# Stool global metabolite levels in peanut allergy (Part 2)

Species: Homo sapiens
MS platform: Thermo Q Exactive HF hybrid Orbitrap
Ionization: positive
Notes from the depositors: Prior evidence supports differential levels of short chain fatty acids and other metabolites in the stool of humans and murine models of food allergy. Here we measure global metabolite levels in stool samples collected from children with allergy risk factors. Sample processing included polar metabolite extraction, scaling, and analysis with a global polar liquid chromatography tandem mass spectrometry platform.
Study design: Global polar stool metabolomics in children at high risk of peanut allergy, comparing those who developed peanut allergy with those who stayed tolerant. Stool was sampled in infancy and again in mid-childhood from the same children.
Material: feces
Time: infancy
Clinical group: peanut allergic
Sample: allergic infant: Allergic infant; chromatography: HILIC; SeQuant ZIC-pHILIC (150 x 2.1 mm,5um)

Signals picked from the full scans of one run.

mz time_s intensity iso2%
188.1285 392 6.8e5 -
132.0658 392 4.6e5 -
128.0709 392 4.5e5 -
287.1618 392 2.3e5 -
112.0397 392 2.2e5 -
505.2919 392 2.1e5 -
301.1257 392 2.0e5 -
347.1910 392 2.0e5 -
272.1581 392 2.0e5 -
90.0556 392 1.8e5 -
166.0338 392 1.7e5 -
182.0488 394 6.4e5 -
287.1651 394 3.3e5 -
253.1517 394 3.0e5 -
333.1751 394 2.9e5 -
96.0451 394 2.7e5 -
189.0866 394 2.2e5 -
332.1910 394 2.1e5 -
329.1440 394 1.8e5 -
135.1021 396 5.9e5 -
434.2382 396 4.3e5 -
113.7999 396 3.0e5 -
128.0711 396 2.9e5 -
118.0866 396 2.9e5 -
346.2235 396 2.7e5 -
272.1593 396 2.4e5 -
114.3341 396 2.3e5 -
96.0449 396 2.0e5 -
264.6442 396 2.0e5 -
332.1947 396 1.8e5 -
114.3559 397 4.5e5 -
333.1785 397 3.4e5 -
143.0818 397 3.4e5 -
129.0551 397 2.4e5 -
202.1070 397 2.0e5 -
114.3570 399 7.8e5 -
114.0229 399 6.3e5 -
240.0854 399 3.4e5 -
114.0497 399 3.1e5 -
167.0696 399 2.8e5 -
392.1921 399 2.3e5 -
166.0343 399 1.8e5 -
141.0662 400 6.8e5 -
227.0642 400 6.7e5 -
193.0979 400 3.6e5 -
253.1517 400 2.3e5 -
175.1081 402 7.9e5 -
240.0875 402 2.5e5 -
243.6286 402 2.2e5 -
114.3345 402 1.9e5 -
257.1859 402 1.6e5 -
280.1280 402 1.4e5 -
226.3135 402 1.4e5 -
86.3585 402 9.8e4 -
135.1018 404 5.9e5 -
504.2801 404 4.0e5 -
392.1879 404 2.8e5 -
249.1065 404 2.6e5 -
344.2081 404 2.6e5 -
236.1850 404 1.9e5 -
203.1293 404 1.9e5 -
381.1858 404 1.9e5 -
339.1394 404 1.8e5 -
218.1378 404 1.8e5 -
110.0602 404 1.7e5 -
300.3430 405 6.4e5 -
113.7786 405 4.8e5 -
88.0764 405 4.5e5 -
120.0659 405 3.8e5 -
259.1387 405 3.5e5 -
114.0820 405 3.0e5 -
115.0478 405 2.4e5 -
218.1396 405 2.2e5 -
347.1937 405 2.0e5 -
113.6870 405 2.0e5 -
114.0540 406 7.4e5 -
114.0799 406 4.5e5 -
116.0671 406 3.3e5 -
113.8000 406 2.7e5 -
325.1524 406 2.1e5 -
114.1538 406 1.2e5 -
114.1109 408 6.6e5 -
182.6273 408 2.7e5 -
185.1114 410 5.1e5 -
132.0659 410 4.1e5 -
192.1051 410 4.0e5 -
289.1520 410 3.9e5 -
113.0351 410 2.8e5 -
255.1348 410 2.7e5 -
351.1417 410 2.5e5 -
181.0533 410 2.4e5 -
326.1475 410 2.2e5 -
144.9824 410 2.1e5 -
77.9429 410 1.2e5 -
249.1085 410 1.1e5 -
259.1412 411 4.4e5 -
227.0616 411 3.4e5 -
245.0758 411 3.2e5 -
344.2047 411 3.0e5 -
146.1129 411 2.5e5 -
